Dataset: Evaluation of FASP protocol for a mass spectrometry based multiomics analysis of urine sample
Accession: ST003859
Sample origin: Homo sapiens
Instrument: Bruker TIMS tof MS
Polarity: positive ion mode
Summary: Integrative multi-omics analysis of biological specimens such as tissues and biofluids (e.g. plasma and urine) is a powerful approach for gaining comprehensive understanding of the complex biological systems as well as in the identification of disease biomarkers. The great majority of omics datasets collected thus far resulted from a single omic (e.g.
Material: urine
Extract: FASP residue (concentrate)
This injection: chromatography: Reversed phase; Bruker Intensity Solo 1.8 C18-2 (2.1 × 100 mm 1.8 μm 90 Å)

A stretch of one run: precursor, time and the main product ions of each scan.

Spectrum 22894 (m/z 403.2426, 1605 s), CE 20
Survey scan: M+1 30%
peak_mz  RA
173.812  79
234.906  324
282.127  404
403.245  1000

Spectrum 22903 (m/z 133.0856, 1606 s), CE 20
peak_mz  RA
45.032  1000
52.426  243
64.202  243
68.171  243
68.873  243
71.253  243
88.887  243
93.357  243

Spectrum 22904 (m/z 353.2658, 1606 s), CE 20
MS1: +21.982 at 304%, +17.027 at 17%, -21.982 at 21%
peak_mz  RA
41.039  430
43.018  364
45.033  735
46.065  413
57.069  1000
311.161  281

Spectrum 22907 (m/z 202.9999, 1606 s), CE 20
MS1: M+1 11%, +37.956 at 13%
peak_mz  RA
55.027  130
55.934  739
58.037  1000
61.953  130
70.959  304
110.109  130

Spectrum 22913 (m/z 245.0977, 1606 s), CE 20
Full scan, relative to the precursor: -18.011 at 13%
peak_mz  RA
43.055  578
86.385  127
227.885  1000

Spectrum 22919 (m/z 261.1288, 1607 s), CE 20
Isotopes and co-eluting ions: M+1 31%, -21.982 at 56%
peak_mz  RA
45.009  101
72.938  708
100.931  180
155.910  101
261.130  1000

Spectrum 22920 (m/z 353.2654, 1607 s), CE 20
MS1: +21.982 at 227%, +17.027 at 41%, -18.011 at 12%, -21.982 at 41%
peak_mz  RA
45.034  546
73.029  598
121.066  1000
278.865  93

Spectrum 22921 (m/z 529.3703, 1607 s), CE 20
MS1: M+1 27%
peak_mz  RA
45.034  1000
161.997  60
180.890  60
291.228  66
319.697  60
375.852  192
453.737  199

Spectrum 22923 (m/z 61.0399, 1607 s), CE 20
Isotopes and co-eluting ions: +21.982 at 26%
peak_mz  RA
43.982  1000
52.508  273

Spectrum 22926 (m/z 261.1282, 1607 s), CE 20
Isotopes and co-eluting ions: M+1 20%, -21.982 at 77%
peak_mz  RA
55.934  46
131.000  257
141.957  211
145.023  88
261.128  1000

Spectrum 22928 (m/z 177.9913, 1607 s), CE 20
peak_mz  RA
65.450  281
68.051  1000
108.407  281
141.042  281
141.595  281
154.406  281

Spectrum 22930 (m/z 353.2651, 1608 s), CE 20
peak_mz  RA
45.033  1000
57.069  452
61.041  484
120.024  145
190.159  145
238.917  145
291.952  516

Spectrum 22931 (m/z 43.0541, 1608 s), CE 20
peak_mz  RA
41.625  1000

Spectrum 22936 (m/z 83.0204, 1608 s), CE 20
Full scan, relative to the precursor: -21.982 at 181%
peak_mz  RA
40.987  1000
42.035  875
46.583  161

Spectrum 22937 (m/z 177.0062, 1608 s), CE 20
peak_mz  RA
60.985  628
63.599  209
70.943  1000
101.247  209
105.336  209

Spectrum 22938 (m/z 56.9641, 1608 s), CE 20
peak_mz  RA
55.934  1000

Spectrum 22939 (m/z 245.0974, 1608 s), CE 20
peak_mz  RA
46.624  1000
75.870  1000
129.002  1000

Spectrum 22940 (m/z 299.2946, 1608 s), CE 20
peak_mz  RA
41.902  103
43.054  1000
45.033  460
69.073  655
127.021  103
150.911  299
178.006  483

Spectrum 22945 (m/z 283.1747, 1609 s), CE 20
peak_mz  RA
70.064  641
82.016  141
103.550  141
115.116  141
117.934  531
135.117  547
163.148  1000
239.148  344
265.141  297
270.860  141

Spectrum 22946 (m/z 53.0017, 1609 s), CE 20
peak_mz  RA
43.261  150
53.002  1000

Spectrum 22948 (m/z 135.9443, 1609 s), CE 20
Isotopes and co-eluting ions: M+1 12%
peak_mz  RA
90.670  1000
132.080  1000

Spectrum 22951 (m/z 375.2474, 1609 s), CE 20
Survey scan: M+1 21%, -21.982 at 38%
peak_mz  RA
57.073  273
71.929  130
88.112  58
127.134  58
196.055  78
249.110  299
251.040  58
335.899  156
375.248  1000

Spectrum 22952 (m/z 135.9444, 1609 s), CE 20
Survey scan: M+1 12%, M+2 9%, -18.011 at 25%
peak_mz  RA
45.699  322
53.042  1000
55.935  393
59.801  322
128.830  322

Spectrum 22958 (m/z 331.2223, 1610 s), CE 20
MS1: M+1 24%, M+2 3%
peak_mz  RA
43.054  546
55.935  1000
148.975  52
160.911  259
178.920  253
202.860  213
221.199  52
240.953  138
255.020  247
258.963  167
313.272  190
331.219  655

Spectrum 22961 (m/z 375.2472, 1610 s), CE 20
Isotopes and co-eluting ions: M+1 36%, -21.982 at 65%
peak_mz  RA
43.054  186
128.921  186
199.926  247
203.851  125
274.884  34
279.248  34
296.906  205
313.102  122
363.696  95
375.250  1000

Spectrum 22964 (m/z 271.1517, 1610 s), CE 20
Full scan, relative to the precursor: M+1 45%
peak_mz  RA
45.033  741
55.936  828
74.936  500
114.959  672
132.903  535
133.008  155
150.936  1000
153.985  155
180.987  517
184.969  448
253.031  431

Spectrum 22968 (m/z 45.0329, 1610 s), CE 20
peak_mz  RA
42.604  1000

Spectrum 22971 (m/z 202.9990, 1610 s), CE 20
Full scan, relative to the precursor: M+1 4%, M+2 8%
peak_mz  RA
55.755  132
71.931  1000
107.903  132
143.558  132
165.727  132
172.864  132

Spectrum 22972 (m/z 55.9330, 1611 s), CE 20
peak_mz  RA
55.934  1000
55.947  276

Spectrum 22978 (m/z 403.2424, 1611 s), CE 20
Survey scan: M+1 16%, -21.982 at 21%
peak_mz  RA
237.261  66
259.279  66
277.858  66
312.099  66
344.947  182
345.764  66
403.243  1000

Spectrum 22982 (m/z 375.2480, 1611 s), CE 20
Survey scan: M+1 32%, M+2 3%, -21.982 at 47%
peak_mz  RA
57.083  112
106.955  28
230.939  128
302.905  106
318.743  28
375.248  1000

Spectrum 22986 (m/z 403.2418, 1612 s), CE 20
peak_mz  RA
59.343  153
224.128  373
309.605  153
403.241  1000

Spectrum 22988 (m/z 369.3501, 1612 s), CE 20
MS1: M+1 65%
peak_mz  RA
61.038  1000
86.104  634
94.870  110
103.053  792
114.969  573
133.090  573
227.127  634
229.915  537

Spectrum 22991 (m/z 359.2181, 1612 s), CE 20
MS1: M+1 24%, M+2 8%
peak_mz  RA
166.931  407
229.954  358
259.753  111
270.839  111
273.944  395
324.793  111
359.221  1000

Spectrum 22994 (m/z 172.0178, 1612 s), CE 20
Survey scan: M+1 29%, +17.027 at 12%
peak_mz  RA
45.167  1000
45.827  1000
49.418  1000
65.094  1000
98.074  1000
98.183  1000

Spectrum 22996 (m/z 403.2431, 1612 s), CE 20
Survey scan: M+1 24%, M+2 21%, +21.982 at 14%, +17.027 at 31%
peak_mz  RA
220.875  734
239.015  1000
312.299  703
324.702  141
395.306  141
403.245  484

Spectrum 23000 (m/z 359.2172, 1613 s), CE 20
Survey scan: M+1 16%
peak_mz  RA
196.589  209
236.185  209
325.473  1000

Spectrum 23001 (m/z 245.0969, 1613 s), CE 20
peak_mz  RA
41.039  909
53.054  205
56.964  1000
75.091  523
149.924  773
150.867  205
220.141  205
227.128  205
234.098  205

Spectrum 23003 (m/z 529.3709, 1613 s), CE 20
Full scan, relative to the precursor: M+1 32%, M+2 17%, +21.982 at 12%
peak_mz  RA
45.049  1000
135.889  134
186.909  134
219.207  134
234.069  134
379.943  418
452.519  134

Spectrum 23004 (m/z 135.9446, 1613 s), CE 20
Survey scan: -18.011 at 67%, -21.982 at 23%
peak_mz  RA
54.755  1000
55.980  1000
75.395  1000

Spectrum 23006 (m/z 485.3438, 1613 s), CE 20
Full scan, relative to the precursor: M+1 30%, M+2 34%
peak_mz  RA
43.017  571
45.032  1000
89.058  670
128.855  99
165.091  428
209.116  385
247.205  549
307.241  121
359.204  275
405.806  198
442.323  374

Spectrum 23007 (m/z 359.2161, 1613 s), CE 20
peak_mz  RA
57.069  1000
61.039  571
77.039  793
221.863  143

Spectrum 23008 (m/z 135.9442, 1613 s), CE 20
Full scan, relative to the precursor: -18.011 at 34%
peak_mz  RA
47.357  205
56.964  545
60.987  1000
99.333  205
113.139  205

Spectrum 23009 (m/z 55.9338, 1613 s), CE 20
peak_mz  RA
51.027  155
55.935  1000

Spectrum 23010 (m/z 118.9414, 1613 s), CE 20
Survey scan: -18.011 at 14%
peak_mz  RA
51.509  1000
66.972  1000
75.195  1000

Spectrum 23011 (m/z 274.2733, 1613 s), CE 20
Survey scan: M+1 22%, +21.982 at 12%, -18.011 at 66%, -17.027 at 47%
peak_mz  RA
41.039  507
54.033  580
54.947  1000
154.963  739
158.974  551
256.264  478
274.270  522

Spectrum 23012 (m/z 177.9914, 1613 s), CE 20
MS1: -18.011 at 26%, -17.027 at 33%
peak_mz  RA
45.033  1000
49.553  138
56.964  584
108.767  138
156.653  138

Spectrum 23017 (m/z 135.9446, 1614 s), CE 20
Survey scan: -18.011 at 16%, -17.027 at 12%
peak_mz  RA
92.213  1000

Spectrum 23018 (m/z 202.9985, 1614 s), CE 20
peak_mz  RA
43.018  848
50.248  196
56.943  717
56.964  1000
112.250  196

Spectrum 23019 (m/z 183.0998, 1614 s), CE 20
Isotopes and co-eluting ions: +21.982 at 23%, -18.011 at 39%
peak_mz  RA
41.139  1000
64.970  1000
74.297  1000
147.059  1000

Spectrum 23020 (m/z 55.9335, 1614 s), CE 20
peak_mz  RA
55.934  1000
